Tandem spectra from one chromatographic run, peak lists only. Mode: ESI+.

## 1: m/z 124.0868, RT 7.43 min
  124.0870 (100)
  124.0370 (12)
  123.0961 (7)
  124.3040 (1)

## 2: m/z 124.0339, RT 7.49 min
  124.0860 (100)
  124.0349 (21)
  123.0913 (3)
  123.9883 (2)

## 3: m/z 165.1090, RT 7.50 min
  124.0893 (100)
  120.0806 (61)
  83.0645 (52)
  138.0626 (29)
  107.0074 (29)
  149.0678 (21)

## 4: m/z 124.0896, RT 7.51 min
  124.0875 (100)
  115.9644 (5)

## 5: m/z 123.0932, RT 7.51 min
  123.0940 (100)

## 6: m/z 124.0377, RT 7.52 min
  124.0375 (100)
  98.0586 (23)
  82.0688 (17)
  84.0581 (17)

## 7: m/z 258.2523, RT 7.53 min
  111.0818 (100)
  117.0885 (94)
  131.1060 (93)
  212.1119 (93)
  222.0061 (71)
  241.1042 (69)
  201.1862 (60)
  159.1353 (56)
  121.0946 (52)
  169.0856 (46)

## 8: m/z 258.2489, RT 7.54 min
  258.2501 (100)
  103.0742 (33)
  101.0594 (32)
  143.1124 (29)
  85.1010 (28)
  214.9543 (25)
  241.1518 (23)
  199.0968 (13)
  165.8167 (8)

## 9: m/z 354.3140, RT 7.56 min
  331.3016 (100)
  354.3184 (96)
  313.2918 (32)
  332.3076 (21)
  117.0735 (10)
  99.0609 (7)
  349.3069 (6)
  147.0879 (6)
  95.0166 (5)
  145.1033 (5)

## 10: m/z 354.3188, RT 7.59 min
  331.3019 (100)
  354.3170 (87)
  332.3051 (17)
  313.2890 (12)
  350.3127 (8)
  349.3102 (7)
  314.2932 (7)
  117.0726 (6)
  165.0868 (4)

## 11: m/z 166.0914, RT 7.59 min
  124.0884 (100)
  122.0772 (29)
  149.0808 (16)

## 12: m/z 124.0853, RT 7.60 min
  124.0864 (100)
  124.0376 (13)
  123.0894 (9)
  123.0492 (3)

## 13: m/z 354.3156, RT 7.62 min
  354.3177 (100)
  331.3017 (94)
  313.2953 (21)
  332.3038 (19)
  349.3183 (13)
  149.0984 (10)
  314.2992 (10)
  95.0138 (7)
  77.0060 (6)
  113.0826 (6)

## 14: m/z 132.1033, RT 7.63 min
  132.1025 (100)
  87.1001 (25)
  86.0952 (18)
  89.0831 (12)

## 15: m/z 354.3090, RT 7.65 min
  331.3005 (100)
  332.3049 (26)
  313.2941 (16)
  99.0613 (8)
  121.0640 (8)
  349.3131 (7)
  95.0125 (6)
  131.0886 (6)
  147.0898 (5)
  93.0361 (5)

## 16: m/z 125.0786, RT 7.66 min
  125.0753 (100)
  85.0423 (14)

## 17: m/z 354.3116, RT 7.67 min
  331.3026 (100)
  354.3163 (93)
  332.3078 (22)
  313.2888 (20)
  349.3168 (16)
  117.0717 (8)
  314.2973 (7)
  147.0808 (7)
  113.0297 (5)
  295.2764 (5)

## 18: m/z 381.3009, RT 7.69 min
  381.2960 (100)
  165.0858 (16)
  121.0626 (14)
  278.0783 (12)
  125.0342 (10)
  302.7971 (9)
  168.0374 (8)
  317.1637 (7)

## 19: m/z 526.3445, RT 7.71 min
  168.0373 (100)
  381.2863 (71)
  151.0210 (39)
  524.3569 (36)
  409.9539 (23)
  80.9463 (21)
  279.1271 (17)
  366.0643 (17)
  495.8358 (17)
  369.1545 (17)

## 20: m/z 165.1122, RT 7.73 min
  165.1096 (100)
  124.0871 (47)
  125.0652 (2)

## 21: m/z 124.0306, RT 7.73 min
  124.0858 (100)
  124.0382 (41)
  123.0912 (11)

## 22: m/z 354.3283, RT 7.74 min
  331.3018 (100)
  332.3060 (17)
  313.2922 (17)
  95.0162 (11)
  349.3163 (9)
  314.2940 (8)
  333.3077 (8)
  230.1376 (4)
  113.0798 (4)
  117.0678 (3)

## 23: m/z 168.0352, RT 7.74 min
  168.0371 (100)
  126.0673 (17)
  126.0817 (16)
  125.0803 (13)
  151.0105 (13)

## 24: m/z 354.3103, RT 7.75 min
  331.3039 (100)
  332.3066 (29)
  313.2939 (16)
  349.3119 (14)
  135.0845 (9)
  314.2872 (8)
  117.0734 (7)
  95.0166 (6)
  333.3015 (6)
  147.0851 (6)

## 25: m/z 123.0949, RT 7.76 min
  123.0930 (100)
  122.0764 (25)

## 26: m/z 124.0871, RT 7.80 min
  124.0872 (100)
  84.0449 (2)

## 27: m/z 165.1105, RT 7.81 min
  165.1135 (100)
  124.0850 (53)
  107.0602 (20)
  148.0457 (12)

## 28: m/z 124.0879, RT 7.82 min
  124.0866 (100)
  85.0745 (2)

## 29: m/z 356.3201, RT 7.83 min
  354.3181 (100)
  331.3027 (68)
  332.3049 (38)
  313.2916 (21)
  349.3083 (14)
  314.2887 (12)
  117.0730 (9)
  147.0804 (8)
  99.0615 (7)
  101.0394 (7)

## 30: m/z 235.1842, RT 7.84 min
  86.0970 (100)
  176.0805 (39)
  190.9984 (39)

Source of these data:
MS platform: maXis
Run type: blank
Dataset: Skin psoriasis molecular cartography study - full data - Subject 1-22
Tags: Skin, Psoriasis
